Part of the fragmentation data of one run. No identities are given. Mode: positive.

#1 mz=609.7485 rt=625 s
productMz <- c(174.072, 203.091, 204.093, 261.139, 290.159, 331.211, 389.254, 409.264, 438.290, 447.296, 496.330, 505.332, 525.361, 563.377, 597.316, 609.750)
I <- c(1, 3, 1, 1, 2, 1, 3, 2, 2, 2, 1, 1, 1, 1, 1, 100)

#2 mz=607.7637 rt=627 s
productMz <- c(117.091, 154.059, 155.082, 174.073, 203.087, 204.090, 232.113, 233.114, 233.176, 247.051, 261.112, 261.131, 290.153, 307.108, 328.181, 351.226, 389.256, 409.266, 438.784, 447.299, 448.304, 563.387)
I <- c(67, 32, 36, 100, 45, 59, 73, 66, 30, 36, 35, 68, 37, 34, 35, 30, 39, 64, 32, 47, 45, 48)

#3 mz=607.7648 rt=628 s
productMz <- c(117.091, 155.072, 174.071, 175.068, 203.095, 232.112, 233.114, 249.061, 261.135, 262.134, 313.204, 389.251, 409.270, 438.290, 438.788, 447.305, 467.311, 505.334, 563.375, 597.313)
I <- c(43, 35, 89, 57, 100, 45, 59, 52, 37, 33, 32, 57, 35, 34, 50, 57, 39, 51, 43, 41)

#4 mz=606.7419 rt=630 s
productMz <- c(155.080, 161.084, 174.074, 203.091, 232.115, 249.062, 262.135, 380.250, 438.277, 447.294)
I <- c(40, 43, 100, 42, 49, 33, 66, 43, 31, 50)

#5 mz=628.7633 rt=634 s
productMz <- c(203.095, 307.103, 380.252, 389.257, 496.335, 563.385, 625.388, 628.763)
I <- c(2, 2, 2, 3, 2, 4, 3, 100)

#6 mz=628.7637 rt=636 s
productMz <- c(117.092, 155.079, 157.098, 174.069, 203.091, 286.883, 291.224, 313.204, 351.229, 389.252, 409.265, 409.769, 438.291, 445.285, 447.297, 467.313, 496.838, 505.334, 563.391, 621.422, 625.035, 628.762)
I <- c(2, 2, 1, 1, 2, 3, 1, 2, 2, 2, 2, 2, 3, 1, 4, 2, 2, 1, 3, 3, 1, 100)

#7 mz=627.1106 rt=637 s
productMz <- c(232.118, 233.176, 313.201, 371.247, 389.248, 409.266, 438.290, 447.301, 467.323, 467.830, 477.997, 478.995, 505.344, 542.015, 560.019, 621.429, 622.031, 623.034, 623.951, 624.037, 624.391, 625.037)
I <- c(5, 4, 5, 4, 4, 4, 4, 5, 5, 3, 4, 3, 3, 8, 7, 6, 3, 13, 6, 100, 5, 13)

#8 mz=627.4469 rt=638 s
productMz <- c(117.092, 155.078, 174.077, 175.131, 203.095, 249.063, 261.135, 262.135, 313.197, 380.247, 389.255, 438.292, 447.291, 467.316, 467.817, 505.339, 542.014, 563.388, 621.420, 624.038, 624.385, 625.044)
I <- c(9, 5, 6, 5, 13, 5, 6, 5, 5, 6, 5, 10, 7, 5, 6, 10, 6, 6, 9, 100, 5, 17)

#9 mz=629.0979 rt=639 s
productMz <- c(117.093, 174.076, 186.119, 232.113, 233.115, 249.065, 261.137, 351.227, 380.246, 389.251, 409.270, 429.280, 438.296, 447.297, 467.313, 467.810, 505.337, 506.346, 563.379, 621.422, 622.426, 629.098)
I <- c(1, 1, 1, 1, 1, 1, 1, 1, 1, 2, 2, 1, 2, 2, 1, 1, 2, 1, 2, 1, 1, 100)

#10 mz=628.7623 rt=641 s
productMz <- c(117.093, 155.078, 157.124, 174.071, 175.070, 203.092, 232.116, 233.115, 249.067, 261.130, 313.202, 389.255, 409.270, 445.283, 447.294, 467.810, 496.329, 505.334, 525.351, 563.378, 621.423, 628.762)
I <- c(2, 1, 1, 2, 2, 1, 1, 1, 2, 1, 2, 2, 3, 1, 4, 1, 1, 2, 1, 2, 2, 100)

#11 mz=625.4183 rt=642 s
productMz <- c(393.973, 455.991, 475.995, 477.992, 540.009, 541.013, 558.021, 622.032, 623.036)
I <- c(2, 2, 2, 4, 12, 2, 4, 100, 25)

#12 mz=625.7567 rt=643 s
productMz <- c(289.945, 331.953, 351.961, 393.971, 413.979, 415.975, 455.990, 475.995, 476.996, 477.994, 478.996, 540.009, 541.011, 558.022, 559.021, 622.032, 623.035, 623.380, 624.039)
I <- c(2, 2, 3, 5, 3, 3, 4, 4, 2, 7, 3, 16, 10, 6, 3, 96, 100, 2, 16)

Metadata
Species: Homo sapiens
Acquired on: maXis
Preparation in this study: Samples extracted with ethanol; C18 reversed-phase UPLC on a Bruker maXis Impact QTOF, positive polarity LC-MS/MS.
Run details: material: skin swab; clinical group: healthy late preterm infant; method: C18 RP-UPLC maXis Impact positive mode
